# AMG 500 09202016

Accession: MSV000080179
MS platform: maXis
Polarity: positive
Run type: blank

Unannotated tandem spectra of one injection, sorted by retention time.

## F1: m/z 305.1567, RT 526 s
111.0766 5
150.9481 3
190.0912 6
199.1575 5
241.1847 7
245.9731 5
303.1406 56
303.2134 5
303.3112 5
305.1587 100

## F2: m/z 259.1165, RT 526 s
97.1032 5
135.0764 5
204.1404 4
223.2026 5
225.8816 6
234.0181 5
241.0458 4
241.1952 3
257.0974 6
257.2937 9
259.1152 100

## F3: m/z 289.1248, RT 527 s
123.1127 9
124.0837 10
129.0544 10
171.1392 12
176.0952 13
227.1820 8
242.1754 10
287.1153 33
287.2034 10
289.1216 100

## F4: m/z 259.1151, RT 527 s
120.0515 8
138.1348 3
149.1301 4
153.0919 5
210.9244 4
226.9526 4
257.2415 4
259.1147 100

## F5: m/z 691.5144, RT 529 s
99.0821 2
117.0921 2
132.0644 1
165.1220 1
169.0842 2
217.1088 1
295.2307 3
299.2618 1
381.1561 1
465.2430 5
467.2683 4
468.2676 2
536.4816 1
577.3742 5
579.3879 10
580.3943 5
672.6703 2
674.6440 2
688.6453 2
689.4962 48
689.5798 3
691.5117 100

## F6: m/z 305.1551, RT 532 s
136.0969 9
137.0961 7
197.2452 5
198.9337 8
228.9040 11
244.1257 6
245.1061 12
250.1716 12
303.1351 64
305.1582 100

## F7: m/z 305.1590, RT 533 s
97.1004 6
109.0982 13
119.0012 8
130.0727 6
133.0395 8
197.1353 11
244.1670 8
256.2607 5
260.2255 9
303.1402 50
305.1598 100

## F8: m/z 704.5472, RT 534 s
117.0909 3
161.0842 3
188.1087 3
190.1246 13
199.1118 2
218.1243 3
244.1315 2
245.1110 4
276.1626 4
286.1427 10
304.1547 17
322.1642 20
350.1580 12
351.1629 2
388.2859 3
434.2877 11
435.2917 7
462.2828 17
463.2909 6
546.4022 4
574.4141 4
704.5466 100

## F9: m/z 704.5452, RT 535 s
149.0959 4
188.1066 3
190.1216 7
244.1311 2
245.1193 4
286.1433 11
287.1478 2
304.1538 13
322.1644 16
323.1661 4
350.1582 12
434.2933 12
435.2923 3
462.2885 22
463.2839 5
464.2922 4
546.4221 4
574.4031 8
575.4057 2
592.4205 4
701.4338 2
704.5471 100

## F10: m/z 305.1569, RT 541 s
177.1238 6
189.0812 6
199.1679 6
207.0684 4
278.1610 5
303.1396 21
303.2234 4
303.3113 9
305.1553 100

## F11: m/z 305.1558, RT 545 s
81.0706 4
83.0749 3
113.0497 3
165.0901 3
261.1467 11
279.8060 6
303.1035 9
303.1398 40
303.2110 4
303.3018 3
305.1587 100

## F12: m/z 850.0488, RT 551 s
122.0773 2
125.9953 2
175.9889 4
233.1788 3
234.9619 3
245.9309 6
248.9144 4
299.9231 3
319.9328 3
337.9492 4
345.2295 3
350.9743 2
431.9475 2
543.9658 4
563.9637 3
583.9732 3
655.9717 3
675.9806 11
807.9989 100
809.0064 18
847.5693 2
850.0538 10

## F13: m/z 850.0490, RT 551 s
175.9924 6
182.9698 4
185.9485 4
216.9536 3
245.9362 12
246.9223 8
247.9327 3
248.9211 5
254.9714 3
299.9245 4
317.9396 3
319.9314 3
357.9504 3
404.2639 3
429.9549 3
563.9611 8
655.9709 4
675.9753 9
808.0045 100
809.0067 18
810.0118 4
850.0538 16

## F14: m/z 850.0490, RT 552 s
133.1001 3
175.1401 3
208.9186 3
227.9298 5
230.9258 3
234.9617 4
245.9389 7
246.9212 4
254.9713 4
319.9368 5
327.9851 3
337.9452 3
397.3857 3
431.9464 4
452.9695 3
543.9584 4
675.9858 11
801.2147 3
807.9151 4
808.0011 100
809.0016 18
850.0411 11

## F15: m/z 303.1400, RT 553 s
123.0810 11
124.1181 11
205.1908 5
218.1223 12
255.2375 8
283.1991 12
287.2209 14
301.1232 33
301.1406 28
303.1405 100

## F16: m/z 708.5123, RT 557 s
147.1164 3
251.0468 12
252.0526 2
307.1122 4
327.0783 31
328.0812 7
383.1412 18
384.1423 5
439.2010 36
440.2061 11
441.2084 4
495.2664 77
496.2686 21
497.2701 3
551.3282 20
552.3293 9
607.3909 19
608.3992 10
663.4541 100
664.4553 44
665.4539 8
708.5149 15

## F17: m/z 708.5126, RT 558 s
233.0339 2
251.0438 11
307.1062 3
327.0785 22
328.0813 3
329.0910 2
383.1417 17
384.1487 2
439.1416 2
439.2036 34
440.2078 8
495.2672 65
496.2715 21
497.2734 3
551.3308 17
552.3318 7
607.3917 17
608.3921 10
663.4551 100
664.4569 43
665.4604 8
708.5125 16

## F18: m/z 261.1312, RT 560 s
199.1768 8
199.2055 4
257.0190 7
261.1319 100

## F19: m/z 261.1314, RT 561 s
123.1137 8
136.0974 10
158.0565 8
244.1659 4
259.1151 26
261.1321 100

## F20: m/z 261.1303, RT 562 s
157.0669 9
159.1194 9
190.0853 8
199.1317 8
259.1149 12
261.1324 100

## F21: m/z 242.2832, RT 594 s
241.1023 10
241.1449 9
241.9210 17
242.1444 9
242.2829 100

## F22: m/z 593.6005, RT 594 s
117.0461 2
123.0818 1
193.1964 2
223.1634 1
224.2008 2
281.2959 1
282.2838 5
309.1377 1
309.3254 34
310.2416 1
310.3099 100
310.3818 2
310.9047 2
311.3133 27
323.3183 1
327.3393 34
328.3378 7
484.3645 2
590.5559 2
591.3926 2
591.5707 1
593.6011 34

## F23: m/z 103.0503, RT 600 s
102.0539 12
102.0726 32
102.1277 100
102.9867 6
103.0485 27

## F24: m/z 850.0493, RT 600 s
115.0742 3
117.0915 2
185.9499 4
212.9149 4
245.9355 13
246.9227 5
249.0760 2
250.9232 2
266.9250 4
299.9281 5
319.9335 4
431.9497 2
451.9566 4
543.9643 4
561.9722 2
563.9688 7
655.9692 2
675.9975 6
807.9999 100
809.0015 14
846.7180 3
850.0535 7

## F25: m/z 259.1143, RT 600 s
83.0865 9
90.9810 10
130.0056 10
192.1842 6
212.2271 3
257.1763 9
259.1143 100

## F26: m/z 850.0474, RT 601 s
155.9805 3
227.9253 3
235.9776 4
244.9233 5
245.9390 10
246.9211 6
247.9338 2
248.9146 4
268.9238 4
299.2592 4
299.9239 3
313.2655 2
319.9380 5
320.9200 3
328.9634 3
563.9709 2
583.9810 2
675.9704 11
693.9767 3
807.9998 100
809.0004 12
850.0552 9

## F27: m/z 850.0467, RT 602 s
87.0430 4
117.0899 3
175.1296 2
212.9107 5
235.9760 3
245.9322 2
266.9209 4
284.9497 3
299.2542 6
299.9233 3
300.2537 3
319.9401 3
320.9152 4
524.5082 3
580.4114 3
655.9776 3
675.9759 8
693.9904 3
807.9041 2
808.0010 100
808.9991 16
850.0521 15

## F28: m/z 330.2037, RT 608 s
83.0610 8
107.0609 3
118.0866 4
124.0865 74
125.0866 3
148.0877 21
149.0810 4
165.1139 49
166.1024 10
166.1237 12
167.1058 5
172.1989 5
186.8789 4
207.1248 100
208.1239 8
214.8746 5
230.1358 7
263.8920 6
290.1842 4
306.8990 6
326.9167 4
330.2019 4

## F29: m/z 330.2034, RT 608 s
83.0500 4
124.0879 74
125.0711 8
125.0891 16
148.0857 27
165.1116 44
166.0993 9
166.1165 13
167.0916 12
185.8877 5
190.0945 4
207.1227 100
208.1272 12
214.8772 5
230.1327 4
231.1448 6
272.1547 4
276.8691 9
306.8932 4
308.8698 4
308.9009 9
330.2059 10

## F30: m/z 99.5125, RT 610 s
87.0041 12
88.0233 13
90.9495 14
96.0095 36
97.0110 100
